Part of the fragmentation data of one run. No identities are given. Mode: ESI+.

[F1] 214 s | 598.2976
{"peaks": {"100.0810": 27, "125.0030": 72, "167.0664": 31, "171.0989": 43, "184.0726": 1000, "185.0498": 27, "185.0761": 67, "198.1872": 27, "239.0841": 33, "289.1572": 26, "323.0955": 28, "324.1905": 29, "335.1745": 27, "411.0683": 27, "423.1668": 38, "427.1550": 31, "514.1819": 29, "595.3411": 116, "596.2383": 30, "596.3107": 51, "596.3535": 47, "598.3036": 501}}

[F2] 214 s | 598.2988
{"peaks": {"86.0956": 36, "137.1008": 34, "153.0882": 34, "177.0877": 45, "184.0715": 1000, "185.0736": 158, "188.9836": 38, "213.0624": 35, "252.1720": 35, "280.1435": 34, "292.0614": 37, "298.0881": 41, "319.1260": 39, "329.0128": 34, "367.1780": 38, "411.2309": 36, "507.2791": 36, "549.1368": 36, "589.6311": 39, "595.3301": 201, "596.3247": 89, "598.3007": 882}}

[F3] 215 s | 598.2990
{"peaks": {"97.0584": 58, "121.0647": 107, "140.1117": 75, "184.0722": 1000, "185.0784": 95, "185.1019": 63, "186.0744": 112, "189.1089": 63, "269.1140": 72, "277.1192": 58, "311.1537": 61, "323.0973": 58, "340.0817": 60, "347.1048": 58, "397.1512": 79, "414.1253": 68, "492.1439": 74, "530.2078": 60, "595.3516": 212, "596.2957": 117, "596.3615": 110, "598.2992": 837}}

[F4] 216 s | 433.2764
{"peaks": {"123.0789": 31, "125.0540": 25, "165.0791": 21, "167.1001": 23, "183.1000": 21, "195.0905": 23, "205.0857": 20, "231.0188": 32, "249.1135": 20, "257.0682": 20, "259.0947": 28, "283.1217": 20, "287.1472": 42, "335.0553": 26, "337.1994": 23, "349.1820": 24, "387.1967": 20, "413.2185": 25, "430.7172": 26, "431.2044": 40, "431.2484": 59, "433.2784": 1000}}

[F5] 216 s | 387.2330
{"peaks": {"111.0811": 38, "141.0920": 49, "177.1671": 70, "180.0080": 51, "191.1484": 45, "225.0121": 40, "231.0838": 47, "242.0834": 49, "249.0856": 51, "287.1873": 47, "289.0659": 52, "297.1711": 49, "302.1078": 61, "331.2093": 40, "335.1553": 51, "351.2023": 40, "352.1927": 61, "353.1197": 49, "371.1754": 89, "373.2307": 40, "385.2206": 105, "387.2345": 1000}}

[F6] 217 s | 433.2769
{"peaks": {"133.0847": 18, "155.1060": 23, "157.9851": 19, "187.1075": 31, "223.0783": 20, "223.1722": 28, "228.1081": 19, "241.1149": 17, "269.1480": 30, "272.2118": 26, "273.1389": 24, "286.1196": 17, "287.1403": 21, "287.1684": 18, "343.1700": 17, "351.1480": 20, "395.1924": 18, "417.2844": 24, "431.1697": 17, "431.2272": 49, "431.2600": 35, "433.2749": 1000}}

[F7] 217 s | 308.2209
{"peaks": {"95.0842": 99, "99.0788": 105, "125.0169": 79, "138.0415": 99, "155.0618": 99, "163.0886": 108, "170.0891": 99, "182.1004": 96, "224.1297": 76, "227.1452": 82, "231.1000": 91, "245.0841": 74, "257.1035": 94, "262.1350": 79, "262.2178": 150, "276.0809": 76, "290.2079": 433, "291.2067": 170, "293.1778": 153, "305.0873": 82, "306.1270": 79, "308.2186": 1000}}

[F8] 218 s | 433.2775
{"peaks": {"121.0996": 22, "142.0246": 17, "167.0683": 21, "169.0903": 19, "175.0456": 22, "217.1407": 18, "239.1223": 19, "247.1003": 18, "254.1292": 16, "255.1634": 17, "263.0864": 18, "281.1449": 17, "297.1490": 20, "397.0891": 19, "397.1412": 23, "401.1172": 18, "413.2297": 34, "414.1546": 16, "419.2154": 24, "431.2182": 79, "431.2611": 36, "433.2745": 1000}}

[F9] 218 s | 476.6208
{"peaks": {"89.0588": 674, "102.0692": 332, "111.0772": 126, "124.0789": 296, "125.0950": 176, "133.0839": 1000, "139.0768": 113, "146.0926": 306, "147.1150": 116, "164.1023": 209, "167.0714": 223, "177.1120": 737, "188.1005": 120, "199.1114": 140, "199.1284": 282, "221.1424": 189, "227.1286": 110, "231.0217": 110, "249.0711": 193, "265.1572": 199, "376.1788": 130, "457.2285": 116}}

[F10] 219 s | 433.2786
{"peaks": {"123.0838": 29, "137.0605": 52, "137.1005": 34, "142.9314": 27, "177.1047": 27, "184.0207": 36, "187.0853": 35, "243.1491": 31, "246.0862": 27, "281.1263": 31, "312.1268": 31, "313.1335": 37, "328.0750": 27, "335.0899": 32, "336.1384": 40, "351.0763": 49, "359.1813": 30, "373.1707": 40, "387.2921": 35, "397.1288": 31, "431.2272": 75, "433.2759": 1000}}

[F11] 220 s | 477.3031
{"peaks": {"177.1139": 65, "213.1203": 57, "247.0981": 61, "271.0896": 47, "276.1256": 43, "279.1289": 49, "288.1814": 54, "297.0652": 50, "308.1686": 49, "386.1152": 51, "398.2013": 43, "401.1712": 51, "417.2619": 51, "431.4666": 47, "439.2364": 62, "455.1569": 49, "459.2786": 51, "461.2560": 47, "474.2513": 55, "475.2393": 117, "475.2764": 104, "477.2997": 1000}}

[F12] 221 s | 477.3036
{"peaks": {"123.0705": 48, "126.0937": 37, "149.0760": 34, "185.1374": 37, "201.0646": 39, "251.1278": 46, "251.1609": 113, "263.1028": 42, "263.1674": 36, "267.1275": 50, "269.1398": 39, "279.1248": 37, "279.1441": 50, "296.1694": 37, "378.1778": 64, "423.2487": 63, "427.2653": 38, "435.2349": 41, "461.2689": 43, "475.2299": 106, "475.2638": 124, "477.3026": 1000}}

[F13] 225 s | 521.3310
{"peaks": {"141.0846": 60, "155.0928": 67, "178.0861": 53, "217.0704": 86, "217.1078": 48, "238.0129": 48, "249.0720": 50, "253.1640": 51, "277.1777": 44, "283.1822": 48, "313.1833": 92, "321.1178": 55, "351.1671": 64, "367.1136": 48, "386.1156": 53, "454.2268": 50, "473.1706": 76, "503.2487": 45, "519.2479": 73, "519.2911": 215, "519.3378": 70, "521.3293": 1000}}

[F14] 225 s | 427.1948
{"peaks": {"119.0536": 70, "137.0968": 70, "163.0740": 95, "167.1047": 75, "176.1126": 80, "202.1063": 140, "219.1220": 107, "220.1317": 80, "221.0725": 70, "234.1146": 73, "249.1471": 88, "267.1583": 125, "294.1948": 75, "311.2005": 97, "361.2357": 80, "389.1765": 73, "408.1944": 75, "409.2232": 95, "411.2426": 95, "425.2108": 915, "425.2566": 198, "427.1897": 1000}}

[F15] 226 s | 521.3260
{"peaks": {"161.0592": 59, "163.0460": 69, "183.1017": 56, "223.0934": 79, "229.0970": 66, "251.1611": 71, "263.0811": 61, "267.1541": 74, "326.1888": 64, "335.1867": 74, "423.2036": 57, "425.1604": 59, "429.1787": 73, "440.1030": 57, "501.2853": 69, "501.3637": 57, "518.2485": 74, "518.3086": 64, "519.2131": 73, "519.2596": 236, "519.2911": 213, "521.3281": 1000}}

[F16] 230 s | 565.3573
{"peaks": {"89.0567": 76, "137.0948": 83, "163.0685": 140, "165.1285": 83, "173.0630": 122, "183.0983": 85, "207.0969": 85, "219.1041": 67, "263.1330": 67, "313.1051": 94, "335.1543": 78, "335.1824": 96, "367.2556": 78, "371.1506": 80, "387.1967": 67, "403.6762": 83, "425.1367": 80, "545.2364": 67, "562.6656": 67, "563.2730": 110, "563.3264": 353, "565.3550": 1000}}

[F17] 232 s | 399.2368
{"peaks": {"97.0644": 91, "125.0934": 82, "133.9724": 151, "151.1101": 77, "155.0864": 116, "155.1033": 134, "171.1077": 125, "182.0846": 80, "193.1215": 119, "221.1436": 85, "230.1176": 85, "263.0802": 230, "265.1826": 116, "303.1885": 82, "319.1240": 80, "325.1775": 102, "345.1943": 91, "347.1436": 153, "351.1064": 173, "397.2243": 307, "397.3019": 128, "399.2338": 1000}}

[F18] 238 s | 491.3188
{"peaks": {"97.0623": 29, "118.9351": 28, "121.0725": 29, "123.1157": 29, "150.1349": 29, "181.1300": 29, "199.1454": 29, "221.0675": 28, "223.1387": 34, "245.1321": 33, "246.1568": 29, "291.1537": 30, "365.1597": 31, "374.6707": 29, "414.4246": 30, "421.2822": 28, "443.1889": 29, "482.7580": 30, "489.1783": 42, "489.2445": 64, "489.2744": 60, "491.3192": 1000}}

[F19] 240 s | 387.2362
{"peaks": {"97.0995": 146, "109.0971": 83, "111.0427": 77, "119.0711": 71, "125.0687": 120, "125.0955": 171, "154.9387": 80, "185.0826": 77, "189.1039": 100, "199.1409": 106, "213.0182": 83, "245.0738": 131, "245.1385": 140, "290.7231": 83, "337.1863": 100, "341.2158": 80, "348.0711": 80, "351.1956": 89, "355.1239": 100, "369.2542": 109, "385.2293": 151, "387.2397": 1000}}

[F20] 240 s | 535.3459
{"peaks": {"181.0430": 30, "208.1088": 25, "214.1032": 25, "309.1721": 29, "311.1952": 30, "325.1788": 25, "333.1994": 25, "351.1732": 25, "353.0989": 25, "353.1846": 31, "376.1702": 26, "382.1902": 27, "443.1970": 36, "461.3278": 26, "514.3431": 32, "517.2897": 30, "519.3088": 27, "523.3147": 25, "532.2824": 36, "533.2296": 54, "533.2950": 153, "535.3464": 1000}}

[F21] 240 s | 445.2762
{"peaks": {"83.0824": 35, "97.0986": 36, "143.1110": 74, "159.0422": 34, "163.0560": 47, "166.0727": 34, "207.0975": 33, "227.1307": 64, "251.1148": 33, "253.0883": 32, "259.1017": 53, "277.1573": 36, "282.0846": 40, "311.0201": 34, "407.2310": 34, "409.2563": 35, "409.6749": 48, "427.2488": 54, "442.2048": 34, "442.7641": 35, "443.2148": 81, "445.2776": 1000}}

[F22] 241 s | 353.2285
{"peaks": {"95.0845": 57, "119.0769": 42, "123.0824": 44, "125.0882": 29, "151.1098": 30, "165.0916": 41, "167.1048": 97, "171.1287": 30, "185.0919": 42, "197.0738": 32, "220.1254": 33, "255.1246": 32, "257.1269": 54, "275.0967": 48, "288.1631": 33, "291.1005": 53, "299.1732": 33, "303.3381": 44, "324.1827": 30, "325.1522": 35, "351.2152": 219, "353.2304": 1000}}

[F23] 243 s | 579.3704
{"peaks": {"121.0961": 33, "130.0753": 33, "197.1259": 41, "207.1410": 32, "227.0015": 31, "267.1733": 32, "327.0598": 31, "363.1775": 47, "387.1714": 35, "387.2079": 75, "401.1931": 35, "405.1828": 35, "429.2201": 34, "505.3476": 33, "523.3313": 64, "563.2507": 43, "576.3204": 70, "576.3914": 65, "577.2559": 76, "577.3207": 233, "577.4669": 32, "579.3699": 1000}}

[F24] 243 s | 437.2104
{"peaks": {"90.0516": 46, "93.0707": 54, "109.0574": 54, "130.0170": 59, "167.0838": 66, "192.0810": 66, "197.0348": 46, "198.0836": 49, "207.9662": 58, "223.1295": 66, "224.9802": 54, "249.1130": 47, "265.1503": 63, "267.1043": 81, "283.1346": 46, "287.1129": 52, "307.1174": 54, "387.2555": 51, "391.2210": 47, "423.1256": 61, "435.2686": 1000, "437.2154": 609}}

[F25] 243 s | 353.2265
{"peaks": {"95.0804": 65, "95.0984": 95, "99.0819": 65, "120.0446": 74, "121.0879": 79, "123.0789": 71, "139.0630": 74, "152.0938": 90, "184.1294": 74, "190.1308": 106, "195.1193": 79, "204.1159": 68, "235.1292": 68, "236.1122": 90, "241.1035": 68, "243.1194": 90, "275.1212": 71, "317.1973": 71, "336.2519": 95, "351.1826": 193, "351.2149": 619, "353.2260": 1000}}

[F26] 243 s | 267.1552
{"peaks": {"96.0881": 91, "99.0770": 79, "107.0497": 88, "117.0606": 73, "119.0818": 70, "129.0538": 88, "147.0127": 58, "155.0916": 97, "159.0334": 97, "171.0295": 142, "173.0830": 70, "186.1613": 103, "187.1434": 61, "191.0265": 67, "197.0849": 109, "209.1280": 70, "220.0835": 109, "223.0109": 88, "226.0703": 97, "235.1406": 82, "249.1795": 61, "267.1550": 1000}}

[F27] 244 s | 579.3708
{"peaks": {"167.0522": 41, "191.1427": 39, "251.1670": 41, "264.1229": 43, "267.0861": 41, "274.9743": 39, "378.2373": 43, "395.1400": 42, "423.2252": 39, "433.2521": 50, "434.2332": 43, "463.2565": 44, "464.2743": 37, "469.2845": 44, "470.2331": 41, "513.2775": 43, "519.2582": 45, "561.7889": 43, "576.3257": 89, "576.3730": 64, "577.3319": 302, "579.3694": 1000}}

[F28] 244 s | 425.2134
{"peaks": {"135.0785": 178, "143.0830": 143, "155.1073": 135, "194.1537": 135, "209.0983": 130, "209.1519": 135, "220.0836": 174, "229.0359": 135, "251.1279": 235, "259.1720": 143, "283.1561": 235, "286.1404": 130, "298.1217": 156, "335.2129": 174, "356.0509": 130, "365.1136": 139, "395.2270": 143, "407.2574": 135, "409.2202": 143, "423.2044": 365, "423.2393": 443, "425.2156": 1000}}

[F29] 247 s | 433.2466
{"peaks": {"97.0968": 111, "125.0926": 127, "154.1013": 66, "171.0985": 304, "175.0859": 66, "181.0488": 80, "189.1134": 88, "225.1044": 78, "227.1287": 698, "227.1590": 76, "228.1328": 205, "245.1366": 1000, "246.1406": 96, "260.2128": 64, "377.2289": 70, "397.2216": 259, "398.2137": 64, "413.2118": 64, "415.2316": 601, "416.2381": 140, "431.2387": 240, "433.2496": 717}}

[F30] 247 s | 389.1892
{"peaks": {"78.0432": 100, "105.0673": 96, "123.0838": 80, "128.0399": 106, "148.0798": 80, "151.0363": 90, "159.0818": 80, "177.0750": 83, "184.0853": 86, "184.1031": 103, "203.1297": 83, "231.1315": 110, "245.0660": 106, "261.1007": 120, "291.1139": 90, "309.1557": 86, "313.1160": 86, "334.1409": 93, "353.2340": 103, "387.0582": 110, "387.1802": 140, "389.1939": 1000}}

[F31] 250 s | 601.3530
{"peaks": {"107.0480": 386, "108.0509": 24, "133.0637": 41, "147.0789": 46, "189.1268": 154, "283.1685": 1000, "284.1725": 200, "285.1781": 23}}

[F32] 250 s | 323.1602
{"peaks": {"99.0449": 57, "99.0850": 91, "107.0526": 151, "162.0721": 62, "165.0907": 68, "178.0910": 80, "179.0776": 78, "180.0759": 82, "220.0956": 78, "221.0796": 66, "221.1161": 59, "228.9709": 62, "229.1600": 87, "234.1435": 71, "257.2122": 75, "271.1402": 73, "274.1310": 68, "284.8551": 59, "307.2152": 64, "315.1693": 59, "321.1638": 148, "323.1609": 1000}}

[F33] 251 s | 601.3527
{"peaks": {"107.0478": 353, "108.0519": 40, "133.0633": 27, "147.0785": 37, "189.1267": 142, "283.1686": 1000, "284.1718": 204}}

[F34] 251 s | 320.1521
{"peaks": {"95.0896": 62, "107.0474": 1000, "133.0739": 57, "141.0889": 58, "142.0345": 53, "148.0866": 53, "151.0782": 53, "161.0625": 131, "170.0650": 205, "179.0693": 124, "179.0926": 55, "188.0766": 497, "189.1274": 125, "218.1204": 62, "231.0660": 147, "235.0630": 76, "249.0802": 115, "251.0990": 177, "267.0878": 140, "268.0875": 74, "283.1721": 193, "284.1748": 55}}

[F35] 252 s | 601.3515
{"peaks": {"107.0480": 316, "133.0638": 35, "147.0783": 35, "189.1257": 127, "283.1687": 1000, "284.1723": 188}}

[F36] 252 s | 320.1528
{"peaks": {"107.0470": 1000, "108.0491": 108, "133.0629": 149, "155.0358": 141, "161.0573": 144, "170.0641": 512, "173.0166": 119, "179.0712": 374, "188.0767": 724, "189.1213": 179, "201.0873": 89, "231.0652": 417, "233.0836": 95, "243.1288": 89, "249.0795": 219, "251.0935": 358, "263.0977": 106, "266.0773": 95, "267.0985": 141, "283.1661": 521, "284.1690": 135, "320.1492": 252}}

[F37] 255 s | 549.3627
{"peaks": {"123.0387": 37, "142.0627": 26, "171.0633": 22, "174.0762": 24, "181.0865": 23, "200.1540": 28, "214.0652": 21, "223.1632": 22, "225.1059": 22, "245.1368": 31, "256.9903": 22, "263.1255": 23, "264.1306": 22, "278.6895": 24, "297.1752": 21, "435.2354": 31, "491.2539": 22, "500.2226": 20, "503.2805": 20, "547.2742": 62, "547.3539": 66, "549.3601": 1000}}

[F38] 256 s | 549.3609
{"peaks": {"89.0580": 14, "153.0959": 15, "165.0929": 18, "225.1132": 40, "237.1871": 15, "245.0683": 15, "291.1541": 16, "313.1157": 15, "351.2087": 18, "361.1563": 23, "403.1763": 16, "414.9080": 15, "419.2192": 16, "419.2465": 18, "486.3016": 15, "529.2887": 18, "530.2279": 15, "531.2949": 20, "547.2632": 62, "547.2980": 68, "547.3389": 42, "549.3604": 1000}}

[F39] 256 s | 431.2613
{"peaks": {"97.0998": 27, "99.0703": 31, "131.0866": 39, "133.0657": 93, "151.0568": 32, "169.1054": 47, "179.0654": 32, "180.0791": 35, "183.1327": 28, "199.1269": 49, "212.1072": 28, "227.1262": 32, "228.1305": 49, "239.1450": 38, "250.1398": 39, "267.2048": 33, "339.6967": 30, "395.2459": 28, "397.2226": 36, "413.0155": 33, "415.2299": 82, "431.2608": 1000}}

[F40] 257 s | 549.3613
{"peaks": {"99.0839": 14, "118.0384": 15, "135.1264": 15, "139.0774": 14, "199.1298": 14, "209.0789": 14, "267.1748": 16, "277.1420": 16, "289.1810": 17, "333.1662": 21, "335.1825": 17, "345.1637": 17, "347.1378": 19, "354.2294": 14, "371.1920": 20, "391.2028": 15, "433.2627": 17, "481.2651": 15, "529.2542": 21, "547.2902": 91, "547.3557": 25, "549.3615": 1000}}

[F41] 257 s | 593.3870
{"peaks": {"144.1090": 35, "145.1006": 31, "178.0696": 38, "227.1309": 68, "251.1479": 36, "320.1905": 32, "369.1122": 38, "401.2093": 35, "432.6894": 31, "433.2322": 38, "435.2151": 51, "438.2233": 38, "441.1014": 33, "573.2981": 34, "588.8099": 33, "590.2620": 37, "590.3442": 43, "590.4018": 55, "590.7846": 34, "591.2805": 53, "591.3268": 234, "593.3865": 1000}}

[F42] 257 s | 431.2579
{"peaks": {"83.0578": 33, "97.1016": 37, "136.0652": 36, "165.1260": 31, "191.1256": 37, "227.1305": 62, "229.1050": 40, "231.0579": 36, "235.1001": 34, "250.1107": 42, "273.1837": 36, "289.1517": 34, "295.1518": 34, "307.1281": 33, "321.1388": 34, "345.2063": 46, "389.7186": 32, "415.2207": 42, "422.2872": 32, "429.2209": 46, "429.3063": 33, "431.2576": 1000}}

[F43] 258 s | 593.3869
{"peaks": {"91.0542": 22, "215.1249": 28, "231.1246": 25, "245.1356": 35, "272.0659": 24, "291.1653": 22, "325.1989": 21, "347.1159": 22, "351.2093": 22, "457.2112": 39, "465.2186": 21, "466.2414": 22, "519.0828": 26, "519.2604": 33, "547.3272": 23, "573.3044": 33, "576.3661": 43, "577.3757": 24, "590.3478": 33, "591.3109": 150, "591.3683": 48, "593.3856": 1000}}

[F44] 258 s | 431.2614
{"peaks": {"98.0372": 56, "119.0961": 60, "123.0752": 60, "125.0897": 62, "133.0659": 56, "145.0991": 94, "152.0214": 71, "162.0523": 62, "164.0273": 77, "272.9937": 62, "275.1712": 67, "290.1513": 67, "298.1185": 58, "312.1560": 67, "339.2249": 60, "343.1130": 58, "375.2205": 103, "393.2218": 62, "395.2808": 71, "397.2080": 64, "429.2251": 60, "431.2630": 1000}}

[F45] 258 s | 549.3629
{"peaks": {"117.0915": 47, "133.0891": 39, "138.1265": 32, "147.0409": 31, "183.1162": 31, "184.0700": 37, "223.0921": 44, "231.1292": 35, "261.1815": 31, "293.1723": 33, "307.1668": 32, "327.1323": 37, "335.1845": 63, "345.1571": 33, "349.1996": 34, "359.1445": 31, "393.2314": 40, "493.2935": 36, "505.2363": 32, "547.2695": 91, "547.3503": 38, "549.3626": 1000}}

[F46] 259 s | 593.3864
{"peaks": {"125.0921": 38, "217.1158": 33, "227.1221": 34, "294.1451": 34, "337.1041": 43, "351.2122": 59, "354.1471": 45, "385.2222": 52, "402.1955": 41, "410.1883": 34, "425.2035": 35, "441.2155": 35, "497.2062": 34, "573.3007": 38, "576.3623": 40, "579.3473": 36, "590.3022": 73, "590.3426": 38, "590.4393": 35, "591.3043": 175, "591.3426": 143, "593.3851": 1000}}

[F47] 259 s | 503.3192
{"peaks": {"99.0781": 49, "124.0817": 43, "133.0995": 45, "149.0895": 48, "171.0473": 51, "173.1058": 61, "216.1085": 45, "278.2637": 41, "290.1909": 49, "290.2430": 58, "294.0367": 46, "305.1362": 49, "311.1005": 51, "313.1676": 77, "323.1481": 75, "353.1643": 43, "365.1606": 78, "367.0869": 43, "371.2033": 45, "501.3015": 51, "501.3618": 55, "503.3153": 1000}}

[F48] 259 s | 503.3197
{"peaks": {"99.0810": 29, "132.0825": 26, "139.0512": 27, "139.0784": 49, "159.0986": 38, "171.1223": 52, "175.1137": 26, "175.1332": 29, "241.1222": 26, "249.1041": 37, "289.1364": 31, "291.1346": 28, "307.1422": 37, "322.2241": 30, "326.1707": 37, "328.7107": 27, "358.1608": 27, "371.2137": 34, "406.1907": 28, "500.2589": 37, "501.2853": 117, "503.3198": 1000}}

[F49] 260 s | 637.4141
{"peaks": {"125.0932": 85, "151.0299": 42, "208.1284": 45, "279.1246": 50, "299.1549": 47, "309.1595": 44, "342.1108": 50, "347.1172": 51, "349.1605": 50, "382.1308": 42, "391.2247": 42, "429.2461": 51, "457.2503": 47, "471.2548": 52, "492.5996": 45, "502.6862": 45, "621.3572": 64, "627.1510": 44, "634.3602": 92, "634.7676": 44, "635.3788": 239, "637.4136": 1000}}

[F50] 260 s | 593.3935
{"peaks": {"192.1270": 104, "235.0853": 83, "236.1146": 86, "293.1741": 74, "315.1613": 74, "321.1273": 102, "371.1325": 108, "390.1731": 106, "395.2202": 111, "396.2661": 81, "401.2145": 90, "415.2956": 72, "424.2168": 90, "449.2846": 74, "450.2229": 102, "481.2843": 79, "559.3503": 81, "573.3104": 72, "578.3260": 77, "590.3161": 90, "591.3361": 278, "593.3891": 1000}}

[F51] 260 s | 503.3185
{"peaks": {"117.0864": 62, "153.0913": 46, "163.0734": 86, "187.1057": 78, "203.0875": 76, "209.1188": 52, "211.1732": 46, "213.1206": 59, "245.1349": 67, "249.2204": 46, "292.0998": 59, "301.1711": 49, "330.0240": 55, "354.6932": 46, "400.2375": 57, "413.1207": 60, "467.2978": 52, "469.2517": 57, "487.2914": 52, "501.2426": 55, "501.2934": 132, "503.3144": 1000}}

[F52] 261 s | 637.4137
{"peaks": {"191.0432": 46, "204.1408": 68, "240.1006": 52, "253.1183": 53, "355.1068": 50, "367.2088": 55, "383.7131": 46, "393.2231": 44, "413.2254": 46, "433.2338": 44, "445.2373": 56, "546.3317": 44, "549.2150": 56, "601.3399": 50, "616.2349": 47, "617.3560": 68, "618.3781": 49, "634.3533": 124, "635.3267": 139, "635.3655": 311, "635.4199": 78, "637.4136": 1000}}

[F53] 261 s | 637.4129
{"peaks": {"125.0984": 71, "171.0976": 100, "207.1252": 71, "245.1152": 71, "278.1105": 82, "337.1123": 96, "337.1911": 100, "363.2195": 73, "365.1945": 84, "400.2609": 71, "421.0133": 77, "440.1644": 80, "441.2513": 82, "463.6931": 77, "477.2850": 125, "599.3947": 82, "617.3695": 71, "634.3577": 134, "634.4075": 82, "635.2674": 114, "635.3768": 471, "637.4153": 1000}}

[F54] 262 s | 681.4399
{"peaks": {"131.0019": 56, "171.1003": 56, "174.0801": 82, "184.0719": 67, "200.0954": 56, "236.1086": 62, "251.1703": 56, "319.1898": 60, "371.1510": 67, "379.1724": 97, "385.2054": 64, "447.7104": 71, "455.9983": 58, "471.1757": 67, "482.6787": 66, "529.2320": 75, "575.3469": 71, "606.2166": 58, "621.3264": 71, "679.3397": 255, "679.3922": 264, "681.4366": 1000}}

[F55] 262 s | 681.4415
{"peaks": {"173.1266": 71, "178.0963": 73, "193.0527": 79, "199.0628": 75, "199.1316": 73, "203.1221": 68, "208.0727": 77, "253.0888": 102, "317.0987": 73, "338.1606": 73, "364.1598": 75, "367.1806": 79, "383.1152": 128, "393.1895": 73, "558.1967": 77, "618.3688": 86, "649.3606": 91, "677.2958": 73, "678.3004": 95, "679.3235": 192, "679.3943": 241, "681.4440": 1000}}

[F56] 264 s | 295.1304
{"peaks": {"79.0506": 85, "92.0559": 80, "111.0782": 80, "113.0656": 104, "129.0679": 90, "133.0624": 74, "139.1138": 82, "147.0460": 80, "149.0971": 88, "149.1327": 77, "153.0647": 106, "167.1062": 88, "181.0630": 85, "183.0786": 181, "211.0746": 1000, "212.0799": 138, "227.0672": 74, "233.0442": 80, "279.0197": 77, "293.1701": 85, "293.2130": 88, "295.1326": 314}}

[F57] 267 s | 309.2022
{"peaks": {"116.0557": 66, "121.1015": 118, "123.0409": 135, "125.0953": 107, "133.0316": 84, "139.0687": 95, "146.0456": 141, "155.0602": 89, "161.0248": 81, "162.0689": 84, "168.0524": 69, "203.1118": 78, "225.0476": 109, "246.1940": 69, "269.0799": 69, "273.1805": 127, "291.1907": 190, "292.1989": 133, "307.1544": 86, "307.1849": 130, "307.2437": 81, "309.1994": 1000}}

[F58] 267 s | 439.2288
{"peaks": {"83.0854": 45, "133.0841": 74, "183.1220": 47, "211.1029": 57, "227.1324": 50, "230.0691": 51, "239.1838": 70, "246.1535": 80, "255.1307": 56, "288.1057": 54, "294.1224": 62, "312.1258": 76, "316.6681": 51, "350.2128": 48, "357.2621": 94, "421.2345": 59, "425.2589": 54, "436.2710": 79, "437.2122": 112, "437.2453": 126, "437.2908": 104, "439.2300": 1000}}

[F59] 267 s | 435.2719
{"peaks": {"95.0801": 60, "143.0354": 56, "157.0867": 54, "162.0691": 56, "183.1115": 56, "207.0767": 52, "209.0787": 52, "270.0949": 85, "279.1372": 54, "317.1729": 62, "329.1961": 67, "355.2295": 67, "377.2377": 83, "392.1264": 67, "399.2585": 71, "400.2523": 71, "413.2240": 73, "415.1915": 54, "433.2083": 181, "433.2537": 323, "433.3055": 121, "435.2668": 1000}}

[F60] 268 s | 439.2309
{"peaks": {"156.0092": 68, "171.0866": 58, "199.1098": 55, "211.0870": 107, "233.1469": 89, "247.0811": 61, "251.1069": 58, "252.0307": 53, "279.1734": 56, "284.1467": 60, "294.1103": 51, "312.1307": 138, "333.2806": 51, "341.1257": 55, "342.1969": 53, "351.1420": 58, "368.6602": 61, "396.1436": 68, "436.2465": 53, "436.2655": 75, "437.2567": 298, "439.2289": 1000}}

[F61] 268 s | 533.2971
{"peaks": {"118.0733": 379, "143.1047": 716, "255.1197": 432, "293.1884": 411, "305.1730": 432, "307.1498": 505, "341.0854": 379, "345.1938": 811, "377.1870": 421, "393.1851": 421, "393.2237": 421, "397.2677": 379, "417.2338": 432, "419.2415": 653, "443.1938": 379, "477.2893": 569, "480.3018": 421, "511.2654": 390, "531.2535": 558, "531.2858": 1000, "531.3303": 769, "531.3735": 653}}

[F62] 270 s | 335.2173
{"peaks": {"86.1059": 95, "129.0856": 98, "144.0922": 104, "145.0134": 92, "156.0049": 92, "167.9592": 68, "173.0500": 74, "181.0459": 80, "184.0138": 86, "208.0671": 62, "220.0788": 92, "220.1063": 83, "226.1931": 80, "262.1478": 74, "277.1742": 74, "279.1201": 65, "280.2332": 65, "287.1455": 71, "317.1794": 65, "327.6928": 62, "333.2018": 293, "335.2216": 1000}}

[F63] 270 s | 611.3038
{"peaks": {"83.0830": 77, "203.0943": 82, "207.1451": 96, "209.1328": 77, "211.1064": 85, "223.1382": 77, "231.1788": 74, "300.1190": 93, "328.0584": 74, "353.1794": 77, "361.2091": 82, "423.1970": 149, "456.1494": 82, "493.2469": 82, "551.3218": 80, "591.3022": 125, "591.3536": 80, "607.4131": 82, "608.2970": 162, "608.4053": 426, "609.3224": 473, "611.3064": 1000}}
